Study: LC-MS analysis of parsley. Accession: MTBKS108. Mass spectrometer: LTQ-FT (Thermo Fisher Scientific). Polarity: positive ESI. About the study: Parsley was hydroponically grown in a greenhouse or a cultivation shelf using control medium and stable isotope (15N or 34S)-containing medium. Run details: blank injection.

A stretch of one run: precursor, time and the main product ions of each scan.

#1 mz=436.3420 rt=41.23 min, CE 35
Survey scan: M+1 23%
mz = [391.0432,413.1788,417.4380,419.2717]
intensity = [100,4,4,5]

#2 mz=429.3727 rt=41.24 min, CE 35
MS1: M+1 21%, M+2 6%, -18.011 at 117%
mz = [120.8776,171.0686,175.1109,235.1972,239.2482,259.2842,261.3183,275.3025,329.1069,371.1683,382.9071,384.7797,393.2975,407.0118,411.4880,412.3035]
intensity = [5,6,12,16,6,5,9,8,6,17,11,4,17,9,100,6]

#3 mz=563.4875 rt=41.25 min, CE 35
mz = [233.0389,251.2165,281.2159,313.2638,483.9245,517.5592,522.6229,534.6498,535.8443,539.0159,545.3280,547.9197]
intensity = [24,16,36,36,41,34,21,23,74,21,49,100]

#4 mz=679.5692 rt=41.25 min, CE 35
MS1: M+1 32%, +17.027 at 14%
mz = [309.2688,313.0496,505.8779,633.8915,636.1010]
intensity = [100,22,39,28,48]

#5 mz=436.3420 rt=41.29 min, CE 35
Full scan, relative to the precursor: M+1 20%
mz = [148.9735,289.3074,391.1868,418.0818,421.3833,424.3813]
intensity = [5,4,100,6,5,6]

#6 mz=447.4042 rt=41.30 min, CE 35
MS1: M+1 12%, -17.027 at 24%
mz = [209.1379,233.2124,254.8212,281.3510,313.1346,371.1378,389.2202,393.7320,411.3546,415.1244,419.0445,420.7625,423.6665,427.4172,429.4418]
intensity = [17,16,35,16,17,41,11,15,51,16,12,17,14,37,100]

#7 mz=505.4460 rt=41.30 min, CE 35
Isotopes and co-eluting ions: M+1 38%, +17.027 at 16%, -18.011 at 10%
mz = [255.0727,281.1921,313.1342,357.0255,405.3740,443.2596,456.7361,458.8879,484.5246,485.3680,486.9614,487.9763,488.6656]
intensity = [71,23,100,14,14,31,17,22,32,22,50,13,11]

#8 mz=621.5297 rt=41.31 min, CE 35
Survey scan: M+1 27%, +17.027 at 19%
mz = [254.8585,313.3515,370.6789,497.4833,547.4091,574.8677,579.4827,592.6588,594.5643,598.1791,603.7155,611.9268]
intensity = [36,100,35,39,35,97,45,49,32,39,35,39]

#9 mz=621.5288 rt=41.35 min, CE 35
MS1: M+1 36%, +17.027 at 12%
mz = [291.1063,311.8881,313.0959,370.1857,455.2790,506.8678,573.7214,585.2035,593.2614,598.4824,603.8978]
intensity = [31,37,100,85,75,63,37,41,45,25,37]

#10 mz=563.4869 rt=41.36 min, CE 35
mz = [281.0327,282.3229,312.6972,313.3460,359.3282,428.2621,429.1286,435.4382,517.8267,518.7944,533.6957,541.4272,542.6774,545.3394,548.6258]
intensity = [15,19,48,50,24,17,24,26,26,100,30,39,19,39,37]

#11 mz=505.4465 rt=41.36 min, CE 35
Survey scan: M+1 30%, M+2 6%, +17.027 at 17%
mz = [255.1371,263.1802,313.1881,326.1721,371.2274,417.5109,430.1343,445.5475,462.3297,469.5016,496.4275]
intensity = [54,58,78,46,100,35,62,42,66,38,42]

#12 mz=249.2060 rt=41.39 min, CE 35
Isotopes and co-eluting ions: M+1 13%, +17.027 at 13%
mz = [114.8516,172.9460,175.0032,207.8876,231.0934]
intensity = [35,100,13,4,13]

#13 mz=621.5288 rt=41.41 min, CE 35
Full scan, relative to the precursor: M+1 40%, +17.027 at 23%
mz = [255.0793,291.0969,311.2483,312.8715,366.6990,562.6348,577.2056,580.4169,597.5881]
intensity = [63,32,100,22,32,20,32,28,36]

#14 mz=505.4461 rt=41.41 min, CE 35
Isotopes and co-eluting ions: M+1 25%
mz = [199.2173,255.0703,312.3260,313.1130,370.8712,392.1907,447.2701,462.2848,466.8736,478.2411,486.4277,488.1612]
intensity = [17,100,24,51,25,20,24,23,25,20,27,16]

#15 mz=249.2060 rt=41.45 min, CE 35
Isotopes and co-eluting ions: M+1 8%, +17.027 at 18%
mz = [100.9778,114.9345,116.9059,172.9395,174.9510,203.1010,231.0148]
intensity = [6,30,9,100,5,5,9]

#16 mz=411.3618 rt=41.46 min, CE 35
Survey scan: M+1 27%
mz = [120.8978,127.9052,154.9746,157.0145,171.1356,175.0823,187.1931,189.0611,213.0526,253.0817,257.2697,275.2958,285.2628,310.3269,325.4029,326.2475,337.3931,351.7159,356.0229,357.3371,365.9134,370.2625,371.1567,389.3116,393.3291,395.6687,399.8440,405.9363]
intensity = [14,8,6,26,9,28,10,10,17,8,11,24,14,12,8,7,9,10,5,5,7,7,9,8,100,17,7,8]

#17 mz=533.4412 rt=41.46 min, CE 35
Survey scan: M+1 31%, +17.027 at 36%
mz = [295.2805,313.2714,357.1723,429.3209,487.0809,488.0252,492.0894,516.3220,524.3577]
intensity = [32,32,29,43,51,58,29,40,100]

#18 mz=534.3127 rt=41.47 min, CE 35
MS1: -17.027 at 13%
mz = [201.2407,313.3506,319.1163,411.2917,487.7797,499.3558,505.6573,510.3107,516.4102,517.3930,521.5026,524.6102]
intensity = [5,4,4,6,7,5,7,5,10,100,9,9]

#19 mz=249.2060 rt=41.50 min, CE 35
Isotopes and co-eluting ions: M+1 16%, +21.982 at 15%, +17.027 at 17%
mz = [116.9923,173.0440,175.1019,231.0568]
intensity = [10,100,8,14]

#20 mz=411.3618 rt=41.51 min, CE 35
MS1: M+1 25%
mz = [145.1478,151.1534,157.0850,161.1655,171.1000,175.1358,199.1270,207.1192,221.0594,249.2142,253.2967,271.1658,288.7720,299.2949,309.2206,313.6920,323.0120,365.2648,369.8874,393.3662,394.0537,402.2946]
intensity = [22,7,18,13,7,8,10,14,9,14,11,14,6,9,20,10,7,7,13,100,9,16]

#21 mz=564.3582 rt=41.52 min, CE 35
mz = [312.9917,546.4184,547.3572]
intensity = [4,10,100]

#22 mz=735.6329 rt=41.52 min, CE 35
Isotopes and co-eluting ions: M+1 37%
mz = [311.3043,490.1431,672.1568,678.3671,689.6031,698.7278]
intensity = [47,61,61,100,56,61]

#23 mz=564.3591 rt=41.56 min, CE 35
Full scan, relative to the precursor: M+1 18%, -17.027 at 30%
mz = [313.2302,546.5220,547.2678]
intensity = [5,11,100]

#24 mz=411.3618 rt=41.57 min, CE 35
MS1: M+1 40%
mz = [116.8986,142.9850,146.9438,158.9768,163.1678,170.8987,173.0682,177.1270,188.9664,191.2203,211.1805,217.1151,225.1117,237.1680,239.2632,257.2166,259.0743,269.3100,301.2075,309.3673,310.3809,337.8027,370.2330,383.2140,391.4230,393.3810,398.1766,402.8276]
intensity = [4,5,5,4,5,11,5,4,12,5,8,10,10,9,11,21,8,4,6,5,25,6,10,21,6,100,9,17]

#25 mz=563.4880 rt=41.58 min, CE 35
mz = [251.9778,255.1666,296.3562,313.0427,325.3530,370.8377,426.6523,489.2697,496.3168,504.8956,517.4000,535.2471,537.7534,546.5126]
intensity = [34,51,34,34,43,37,37,35,55,100,94,29,51,32]

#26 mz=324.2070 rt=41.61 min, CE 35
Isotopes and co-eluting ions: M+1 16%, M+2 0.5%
mz = [268.1364]
intensity = [100]

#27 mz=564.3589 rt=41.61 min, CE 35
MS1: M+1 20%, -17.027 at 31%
mz = [547.2548]
intensity = [100]

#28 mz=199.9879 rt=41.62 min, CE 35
mz = [158.8433,182.0732]
intensity = [100,11]

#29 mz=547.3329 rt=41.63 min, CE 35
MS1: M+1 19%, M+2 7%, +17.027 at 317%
mz = [177.2233,221.2303,223.1580,309.3644,459.4985,500.5887,501.8041,503.0411,506.0380,525.3142,528.9373,529.7399]
intensity = [4,8,6,100,12,7,14,9,5,4,5,5]

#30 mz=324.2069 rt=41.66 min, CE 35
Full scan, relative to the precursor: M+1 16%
mz = [268.1539]
intensity = [100]

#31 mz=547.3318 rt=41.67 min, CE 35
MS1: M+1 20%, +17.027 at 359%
mz = [273.2301,309.3713,311.3513,353.2683,407.1511,503.3254,505.7062,519.2993,526.5760,529.1500,537.6304]
intensity = [6,100,14,5,7,29,11,6,8,39,6]

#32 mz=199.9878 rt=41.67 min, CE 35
mz = [158.9282,181.1674,182.1284]
intensity = [100,5,9]

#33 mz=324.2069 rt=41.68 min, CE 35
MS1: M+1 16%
mz = [212.1455,268.1329,269.2373]
intensity = [4,100,46]

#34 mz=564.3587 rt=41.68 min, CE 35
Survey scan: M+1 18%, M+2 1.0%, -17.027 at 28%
mz = [547.2691,548.4153]
intensity = [100,35]

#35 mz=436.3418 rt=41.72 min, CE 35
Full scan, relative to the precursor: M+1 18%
mz = [391.0952,415.4992,418.1322]
intensity = [100,5,5]

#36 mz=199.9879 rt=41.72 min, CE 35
mz = [158.9118,181.9635]
intensity = [100,5]

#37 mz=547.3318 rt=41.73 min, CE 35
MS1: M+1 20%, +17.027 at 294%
mz = [219.9022,309.3816,332.0096,369.6603,459.3845,490.1878,500.9909,503.3420,529.3892,538.4516]
intensity = [4,100,5,4,14,5,13,5,5,5]

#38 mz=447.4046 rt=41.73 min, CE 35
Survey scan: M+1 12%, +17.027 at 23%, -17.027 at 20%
mz = [175.0711,194.8425,196.7958,313.3660,317.3192,341.2835,343.2891,345.3874,371.3255,383.8932,384.8750,385.7994,401.2916,411.6669,420.2325,428.0488,429.1866,431.1617]
intensity = [9,10,7,13,7,12,6,9,26,8,10,5,7,21,10,11,100,13]

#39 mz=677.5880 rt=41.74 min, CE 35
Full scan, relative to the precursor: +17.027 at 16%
mz = [368.9532,485.2349,515.8607,579.1323,596.4553,654.2112,659.0414,659.6940,662.7198]
intensity = [25,54,32,23,65,32,60,100,56]

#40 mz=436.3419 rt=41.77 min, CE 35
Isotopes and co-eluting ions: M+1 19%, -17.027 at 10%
mz = [390.3063,391.1128,426.9920]
intensity = [6,100,8]

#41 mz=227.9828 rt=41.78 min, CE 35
mz = [186.9250,210.0519]
intensity = [100,7]

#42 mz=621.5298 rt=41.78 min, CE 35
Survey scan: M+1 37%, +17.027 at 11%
mz = [196.9449,313.1484,349.3240,428.6713,482.4188,531.2729,550.2802,582.1382,588.0562,591.2061,602.2052,603.7769]
intensity = [100,39,20,30,58,82,33,71,45,36,64,49]

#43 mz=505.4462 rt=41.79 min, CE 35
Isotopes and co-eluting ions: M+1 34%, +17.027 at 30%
mz = [218.9392,233.0050,255.1101,309.8622,313.2290,331.0872,347.1082,389.2624,407.4151,452.5507,459.0876,460.3787,464.6990,484.9137,487.1927,498.8463]
intensity = [10,11,23,47,100,12,12,12,24,27,18,24,11,19,49,15]

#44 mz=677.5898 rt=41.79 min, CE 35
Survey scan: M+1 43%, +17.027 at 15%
mz = [310.8967,427.2809,564.4478,570.4592,577.2687,630.9753]
intensity = [100,51,69,51,45,69]

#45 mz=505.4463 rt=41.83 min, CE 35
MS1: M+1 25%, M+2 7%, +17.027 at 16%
mz = [175.2229,242.0897,255.0248,313.3300,330.9288,345.2760,370.8271,392.8483,442.1529,447.3328,460.4427,464.1748,470.1473,482.6812,486.2889,488.0493]
intensity = [32,34,92,100,29,34,37,23,27,23,71,58,72,96,40,64]

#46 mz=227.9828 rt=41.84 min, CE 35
mz = [186.9585,209.2548,210.1813]
intensity = [100,5,5]

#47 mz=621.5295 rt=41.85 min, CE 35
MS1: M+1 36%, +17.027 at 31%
mz = [176.9795,312.3726,313.2672,317.2832,371.2119,383.3171,427.7330,486.1149,584.1988,603.9600]
intensity = [35,27,52,20,100,30,40,18,72,56]

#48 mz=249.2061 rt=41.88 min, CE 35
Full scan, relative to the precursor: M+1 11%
mz = [114.8871,117.0018,172.9935,174.9247,231.1218]
intensity = [28,8,100,9,11]

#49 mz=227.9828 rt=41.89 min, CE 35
mz = [186.9077,209.0695,210.1410]
intensity = [100,8,4]

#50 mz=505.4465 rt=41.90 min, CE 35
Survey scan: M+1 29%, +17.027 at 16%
mz = [275.1820,310.3332,312.3601,313.1646,361.7058,371.1342,401.1310,426.2693,464.3662,466.9753,478.7147,486.1539,497.1690]
intensity = [20,49,33,96,55,33,52,55,39,27,61,33,100]

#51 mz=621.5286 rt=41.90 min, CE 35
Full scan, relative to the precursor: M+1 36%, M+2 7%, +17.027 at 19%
mz = [189.2298,197.2279,254.3070,312.9623,576.5146,602.6513,603.7482]
intensity = [42,91,54,86,58,43,100]
